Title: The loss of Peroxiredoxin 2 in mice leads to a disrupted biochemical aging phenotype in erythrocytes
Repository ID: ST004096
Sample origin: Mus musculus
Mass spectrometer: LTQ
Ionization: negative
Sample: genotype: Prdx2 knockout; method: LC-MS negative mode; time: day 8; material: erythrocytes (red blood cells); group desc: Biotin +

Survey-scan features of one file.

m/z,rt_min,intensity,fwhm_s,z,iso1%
511.3,5.42,5.1e3,3,-,-
952.1,5.42,4.4e3,3,-,-
204.1,5.42,3.7e3,3,-,-
725.9,5.42,3.4e3,3,-,-
457.2,5.43,1.6e4,5,1,37
493.0,5.43,1.4e4,2,-,-
452.5,5.43,1.1e4,4,-,-
633.6,5.43,1.0e4,4,-,-
606.2,5.43,8.1e3,4,-,-
690.7,5.43,8.1e3,6,-,-
763.6,5.43,4.9e3,3,-,-
670.5,5.43,1.4e4,3,1,46
535.1,5.43,8.7e3,3,-,-
435.3,5.43,6.4e3,10,-,-
118.2,5.43,4.9e3,8,-,-
549.3,5.43,4.9e3,4,-,-
689.7,5.43,4.8e3,3,-,-
533.2,5.43,4.3e3,2,-,-
843.7,5.43,3.2e3,4,-,-
418.4,5.44,8.5e3,6,-,-
467.4,5.44,7.7e3,6,-,-
322.5,5.44,6.8e3,3,-,-
505.3,5.44,6.1e3,2,-,-
855.6,5.44,5.6e3,2,-,-
616.5,5.44,4.5e3,3,-,-
262.3,5.44,4.2e3,5,-,-
869.6,5.45,7.4e3,2,-,-
245.2,5.45,6.1e3,8,-,-
596.2,5.45,4.8e3,2,-,-
742.6,5.45,3.7e3,3,-,-
615.6,5.45,3.5e3,3,-,-
735.5,5.45,3.1e3,4,-,-
382.2,5.45,1.5e4,3,-,-
369.1,5.45,1.0e4,5,-,-
665.0,5.45,9.5e3,3,-,-
434.3,5.45,9.0e3,5,-,-
477.5,5.45,8.9e3,6,-,-
440.7,5.45,8.7e3,5,-,-
509.1,5.45,8.4e3,3,-,-
379.4,5.45,7.8e3,4,-,-
194.3,5.45,6.6e3,5,-,-
704.3,5.45,4.4e3,4,-,-
290.1,5.46,1.2e4,2,-,-
493.4,5.46,9.3e3,2,-,-
578.0,5.46,7.8e3,1,-,-
376.6,5.46,6.7e3,5,-,-
192.2,5.46,6.2e3,7,-,-
550.5,5.46,5.6e3,3,-,-
547.2,5.46,4.1e3,3,-,-
393.1,5.47,1.2e4,2,-,-
607.4,5.47,1.1e4,5,1,57
441.4,5.47,9.9e3,6,-,-
338.4,5.47,9.9e3,4,-,-
720.7,5.47,9.6e3,10,-,-
630.5,5.47,6.8e3,7,-,-
679.8,5.47,6.0e3,10,-,-
573.4,5.47,5.5e3,2,-,-
596.5,5.47,4.7e3,5,-,-
522.3,5.47,1.5e4,3,-,-
663.8,5.47,1.1e4,4,-,-
420.8,5.47,1.0e4,5,-,-
543.4,5.47,1.0e4,3,-,-
584.2,5.47,8.1e3,5,-,-
541.0,5.47,7.9e3,3,-,-
711.2,5.47,7.1e3,3,-,-
897.4,5.47,5.9e3,5,-,-
715.4,5.47,5.8e3,3,-,-
796.7,5.47,5.7e3,3,-,-
765.5,5.47,4.5e3,5,-,-
694.8,5.48,1.3e4,2,-,-
375.0,5.48,1.2e4,2,-,-
334.5,5.48,1.2e4,2,-,-
878.7,5.48,1.1e4,3,-,-
574.3,5.48,8.6e3,2,-,-
572.3,5.48,8.4e3,3,-,-
460.7,5.48,7.9e3,4,-,-
544.4,5.48,7.3e3,3,-,-
853.5,5.48,7.0e3,3,-,-
659.0,5.48,6.6e3,3,-,-
557.3,5.48,4.7e3,2,-,-
612.6,5.48,4.6e3,2,-,-
919.4,5.48,4.0e3,6,-,-
601.1,5.48,1.6e4,2,-,-
468.3,5.48,1.2e4,4,-,-
587.3,5.48,1.2e4,3,-,-
928.7,5.48,1.2e4,2,-,-
532.3,5.48,1.1e4,4,-,-
454.4,5.48,9.3e3,5,-,-
174.3,5.48,8.9e3,4,-,-
529.1,5.48,8.1e3,4,-,-
426.4,5.48,8.0e3,3,-,-
701.2,5.48,7.6e3,2,-,-
558.4,5.48,6.7e3,3,-,-
537.5,5.48,6.6e3,3,-,-
817.5,5.48,6.5e3,3,1,80
494.4,5.48,6.0e3,3,-,-
856.6,5.48,5.0e3,3,-,-
699.5,5.48,3.5e3,3,-,-
645.7,5.49,1.5e4,10,-,-
561.6,5.49,1.3e4,5,-,-
342.5,5.49,1.2e4,9,-,-
368.5,5.49,1.2e4,5,-,-
465.4,5.49,8.2e3,6,-,-
390.4,5.49,8.1e3,4,-,-
264.3,5.49,7.5e3,2,-,-
707.3,5.49,7.0e3,3,-,-
128.2,5.49,5.7e3,7,-,-
631.5,5.49,5.0e3,3,-,-
142.2,5.49,4.2e3,4,-,-
420.3,5.50,1.4e4,3,-,-
401.2,5.50,1.4e4,7,-,-
422.9,5.50,1.4e4,3,-,-
607.8,5.50,1.4e4,6,-,-
398.7,5.50,1.2e4,6,-,-
231.2,5.50,1.0e4,7,-,-
455.6,5.50,6.5e3,2,-,-
488.2,5.50,4.0e3,5,-,-
258.4,5.50,1.4e4,2,-,-
666.9,5.50,8.9e3,2,-,-
376.2,5.50,8.2e3,5,-,-
538.1,5.50,6.6e3,3,-,-
437.4,5.50,5.7e3,2,-,-
811.4,5.50,5.4e3,5,-,-
595.1,5.50,4.8e3,4,-,-
706.3,5.50,4.4e3,3,-,-
430.7,5.50,3.8e3,3,-,-
562.8,5.51,1.5e4,3,-,-
356.3,5.51,1.3e4,3,-,-
849.2,5.51,1.2e4,2,-,-
460.4,5.51,1.1e4,6,-,-
507.0,5.51,9.5e3,2,-,-
495.1,5.51,9.0e3,4,-,-
581.5,5.51,8.9e3,2,-,-
622.4,5.51,8.7e3,5,-,-
504.1,5.51,6.5e3,2,-,-
674.5,5.51,4.6e3,2,-,-
750.3,5.51,3.6e3,3,-,-
695.2,5.52,1.3e4,1,-,-
201.2,5.52,1.2e4,9,-,-
314.5,5.52,1.2e4,4,-,-
536.7,5.52,9.3e3,5,-,-
490.2,5.52,9.0e3,2,-,-
627.0,5.52,8.0e3,1,-,-
469.4,5.52,7.8e3,3,-,-
465.0,5.52,6.9e3,4,-,-
427.6,5.52,6.8e3,11,-,-
838.5,5.52,4.1e3,3,-,-
605.4,5.52,3.8e3,2,-,-
549.2,5.52,2.8e3,2,-,-
632.6,5.52,1.4e4,4,-,-
385.0,5.52,1.1e4,5,-,-
696.6,5.52,1.0e4,2,1,57
448.5,5.52,9.4e3,14,-,-
682.3,5.52,9.0e3,5,-,-
592.6,5.52,8.4e3,8,-,-
820.5,5.52,7.2e3,6,-,-
273.3,5.52,6.9e3,13,-,-
693.2,5.52,6.8e3,7,-,-
485.4,5.52,6.6e3,4,-,-
556.1,5.52,6.4e3,3,-,-
792.6,5.52,6.1e3,4,-,-
226.2,5.52,5.1e3,5,-,-
144.3,5.53,1.4e4,5,-,-
564.6,5.53,1.0e4,3,1,39
370.3,5.53,9.7e3,3,-,-
99.3,5.53,8.1e3,6,-,-
678.9,5.53,7.9e3,7,-,-
358.2,5.53,6.3e3,2,-,-
654.5,5.53,5.9e3,4,-,-
710.3,5.53,5.1e3,3,-,-
508.3,5.53,4.8e3,3,-,-
538.8,5.53,4.1e3,2,-,-
681.5,5.53,3.8e3,3,-,-
336.4,5.53,3.7e3,6,-,-
805.4,5.53,9.2e3,2,-,-
844.8,5.53,7.1e3,2,-,-
140.2,5.53,4.5e3,4,-,-
647.7,5.54,1.5e4,8,-,-
167.1,5.54,1.4e4,9,-,-
719.6,5.54,1.2e4,6,-,-
731.6,5.54,1.2e4,5,-,-
461.4,5.54,1.1e4,9,-,-
397.3,5.54,1.1e4,3,-,-
661.7,5.54,1.0e4,6,-,-
593.8,5.54,1.0e4,5,-,-
400.4,5.54,8.5e3,10,-,-
689.7,5.54,7.8e3,6,-,-
821.2,5.54,7.1e3,4,-,-
655.4,5.54,6.5e3,6,-,-
389.4,5.54,6.5e3,4,-,-
842.9,5.54,5.3e3,1,-,-
669.4,5.54,5.2e3,3,-,-
182.1,5.54,5.1e3,6,-,-
498.4,5.54,4.6e3,2,-,-
531.6,5.54,3.9e3,3,-,-
522.8,5.54,3.4e3,3,-,-
459.4,5.55,1.6e4,6,-,-
878.5,5.55,1.6e4,2,-,-
836.5,5.55,1.0e4,2,-,-
461.8,5.55,9.4e3,3,-,-
855.4,5.55,8.7e3,7,-,-
667.6,5.55,8.1e3,6,-,-
433.1,5.55,5.9e3,4,-,-
464.3,5.55,5.8e3,10,-,-
218.4,5.55,4.5e3,4,-,-
841.7,5.55,3.6e3,2,-,-
544.8,5.55,2.6e3,3,-,-
457.2,5.55,1.1e4,6,-,-
421.4,5.55,1.0e4,4,-,-
479.5,5.55,9.5e3,11,-,-
393.4,5.55,8.2e3,6,-,-
442.9,5.55,7.1e3,4,-,-
677.9,5.55,7.0e3,4,-,-
116.2,5.55,6.3e3,5,-,-
487.5,5.55,5.7e3,5,-,-
130.2,5.55,4.7e3,3,-,-
686.5,5.55,3.8e3,2,-,-
761.6,5.56,1.5e4,10,-,-
419.4,5.56,1.2e4,6,-,-
280.6,5.56,8.9e3,3,-,-
440.3,5.56,7.7e3,3,-,-
369.4,5.56,7.4e3,3,-,-
589.8,5.56,7.2e3,2,-,-
709.4,5.56,6.2e3,5,-,-
400.8,5.56,4.7e3,3,-,-
462.4,5.56,4.6e3,4,-,-
904.2,5.56,4.5e3,3,-,-
876.6,5.57,1.6e4,7,-,-
506.2,5.57,1.3e4,5,-,-
525.3,5.57,1.1e4,3,-,-
857.4,5.57,9.6e3,4,-,-
418.3,5.57,7.4e3,6,-,-
929.8,5.57,5.6e3,5,-,-
280.3,5.57,5.3e3,3,-,-
437.6,5.57,5.3e3,3,-,-
482.5,5.57,5.2e3,3,-,-
435.3,5.57,5.0e3,5,-,-
296.4,5.57,1.2e4,3,-,-
523.6,5.57,1.0e4,4,-,-
690.5,5.57,9.2e3,3,-,-
327.6,5.57,9.0e3,2,-,-
665.8,5.57,7.8e3,6,-,-
217.2,5.57,6.8e3,8,-,-
653.9,5.57,6.6e3,4,-,-
450.3,5.57,6.3e3,2,-,-
695.6,5.57,6.2e3,3,-,-
194.1,5.57,5.7e3,4,-,-
628.6,5.57,2.9e3,4,-,-
887.0,5.58,1.1e4,5,1,86
694.0,5.58,1.0e4,5,-,-
773.6,5.58,9.2e3,6,-,-
371.2,5.58,8.3e3,2,-,-
643.4,5.58,7.4e3,3,-,-
569.9,5.58,6.6e3,4,-,-
100.2,5.58,4.3e3,11,-,-
304.2,5.58,4.1e3,2,-,-
788.6,5.59,9.4e3,3,-,-
128.2,5.59,6.6e3,3,-,-
680.7,5.59,6.2e3,3,-,-
676.8,5.59,6.1e3,3,-,-
908.1,5.59,1.3e4,10,-,-
415.2,5.59,1.2e4,4,-,-
477.5,5.59,1.1e4,2,-,-
326.8,5.59,9.3e3,2,-,-
195.1,5.59,8.5e3,5,-,-
668.5,5.59,5.4e3,4,-,-
467.6,5.59,4.3e3,4,-,-
630.6,5.59,4.2e3,2,-,-
139.1,5.60,1.2e4,2,-,-
245.1,5.60,6.3e3,10,-,-
421.1,5.60,4.7e3,3,-,-
472.3,5.60,4.1e3,3,-,-
910.1,5.61,1.5e4,3,-,-
513.9,5.61,1.5e4,2,-,-
483.7,5.61,1.3e4,4,-,-
127.2,5.61,1.1e4,3,-,-
142.1,5.61,8.5e3,2,-,-
114.2,5.61,7.7e3,3,-,-
160.2,5.61,7.3e3,4,-,-
817.9,5.61,6.3e3,6,-,-
224.2,5.61,6.1e3,19,-,-
486.3,5.61,4.8e3,4,-,-
508.4,5.61,4.4e3,6,-,-
168.1,5.61,1.5e4,2,-,-
480.4,5.61,1.4e4,3,-,-
907.8,5.61,1.3e4,1,-,-
422.8,5.61,1.0e4,3,-,-
889.6,5.61,7.6e3,6,-,-
850.3,5.61,6.0e3,3,-,-
436.5,5.61,5.6e3,7,-,-
715.5,5.61,5.1e3,4,-,-
659.5,5.62,1.5e4,9,-,-
289.3,5.62,1.5e4,2,-,-
505.5,5.62,1.4e4,4,-,-
724.4,5.62,1.4e4,4,-,-
520.7,5.62,1.2e4,2,-,-
410.1,5.62,1.1e4,2,-,-
966.0,5.62,1.0e4,2,-,-
443.2,5.62,1.0e4,3,-,-
375.6,5.62,9.4e3,4,-,-
752.5,5.62,9.3e3,4,-,-
675.5,5.62,9.0e3,4,-,-
196.2,5.62,8.3e3,3,-,-
577.4,5.62,7.6e3,3,-,-
729.5,5.62,6.5e3,5,-,-
595.3,5.62,6.1e3,4,-,-
726.4,5.63,1.3e4,3,-,-
138.1,5.63,1.2e4,4,-,-
665.6,5.63,1.1e4,3,-,-
481.0,5.63,9.2e3,3,-,-
440.6,5.63,8.8e3,4,-,-
742.7,5.63,8.4e3,2,-,-
613.7,5.63,6.7e3,4,-,-
118.3,5.63,6.5e3,4,-,-
883.2,5.63,1.6e4,4,-,-
212.2,5.63,1.5e4,9,-,-
438.3,5.63,1.0e4,3,-,-
903.9,5.63,9.2e3,3,-,-
822.4,5.63,9.1e3,3,-,-
391.1,5.63,8.7e3,3,-,-
985.7,5.63,5.9e3,3,-,-
546.4,5.63,5.7e3,3,-,-
669.6,5.63,4.2e3,4,-,-
880.2,5.64,1.2e4,3,-,-
869.7,5.64,1.1e4,2,-,-
476.4,5.64,1.1e4,1,-,-
909.0,5.64,1.0e4,2,-,-
719.8,5.64,1.0e4,2,-,-
280.4,5.64,1.0e4,4,-,-
251.3,5.64,8.5e3,21,-,-
821.4,5.64,8.5e3,6,-,-
414.0,5.64,7.8e3,5,-,-
100.2,5.64,6.3e3,3,-,-
556.1,5.64,5.8e3,3,-,-
630.0,5.65,1.6e4,2,-,-
370.1,5.65,1.6e4,2,-,-
854.3,5.65,1.1e4,11,-,-
615.3,5.65,1.0e4,4,-,-
666.1,5.65,9.1e3,4,-,-
538.0,5.65,7.6e3,2,-,-
154.2,5.65,7.2e3,5,-,-
235.2,5.65,5.7e3,16,-,-
240.2,5.65,5.6e3,2,-,-
729.8,5.65,5.1e3,3,-,-
376.6,5.65,5.0e3,2,-,-
700.6,5.65,3.5e3,5,-,-
510.1,5.65,3.4e3,6,-,-
242.3,5.65,1.1e4,3,-,-
429.3,5.65,9.9e3,1,-,-
396.4,5.65,9.4e3,6,-,-
677.9,5.65,8.8e3,4,-,-
878.6,5.65,6.0e3,4,-,-
265.3,5.65,5.8e3,2,-,-
510.6,5.65,4.9e3,4,-,-
722.2,5.65,4.7e3,3,-,-
398.7,5.66,1.6e4,5,-,-
372.4,5.66,1.4e4,3,-,-
802.8,5.66,1.3e4,6,-,-
225.2,5.66,1.3e4,2,-,-
848.0,5.66,1.2e4,2,-,-
397.3,5.66,9.4e3,3,-,-
288.4,5.66,8.4e3,2,-,-
114.1,5.66,7.1e3,4,-,-
692.7,5.66,6.5e3,3,-,-
399.3,5.66,6.3e3,2,-,-
582.6,5.66,6.1e3,4,-,-
194.2,5.66,6.1e3,7,-,-
816.3,5.66,5.0e3,3,-,-
222.2,5.67,1.0e4,7,-,-
176.2,5.67,8.0e3,4,-,-
422.7,5.67,7.7e3,4,-,-
296.3,5.67,7.1e3,2,-,-
691.6,5.67,6.9e3,8,-,-
302.5,5.67,6.0e3,5,-,-
238.3,5.67,4.4e3,2,-,-
217.2,5.67,3.7e3,2,-,-
526.3,5.67,1.1e4,3,-,-
177.1,5.67,9.2e3,3,-,-
778.8,5.67,8.9e3,2,-,-
693.6,5.67,8.3e3,5,-,-
216.3,5.67,6.5e3,2,-,-
619.8,5.67,6.4e3,2,-,-
375.2,5.67,5.6e3,3,-,-
598.4,5.67,5.6e3,3,-,-
449.2,5.67,5.5e3,1,-,-
653.9,5.67,4.0e3,3,-,-
545.4,5.67,4.0e3,7,-,-
462.4,5.67,3.9e3,3,-,-
262.3,5.67,3.1e3,2,-,-
140.2,5.67,3.1e3,4,-,-
548.4,5.68,1.5e4,2,1,56
635.6,5.68,1.3e4,5,-,-
621.6,5.68,1.2e4,7,1,34
804.3,5.68,1.1e4,10,-,-
138.1,5.68,9.9e3,9,-,-
908.3,5.68,9.7e3,6,-,-
419.8,5.68,9.6e3,6,-,-
427.3,5.68,9.4e3,3,-,-
569.9,5.68,8.0e3,7,-,-
677.3,5.68,6.6e3,4,-,-
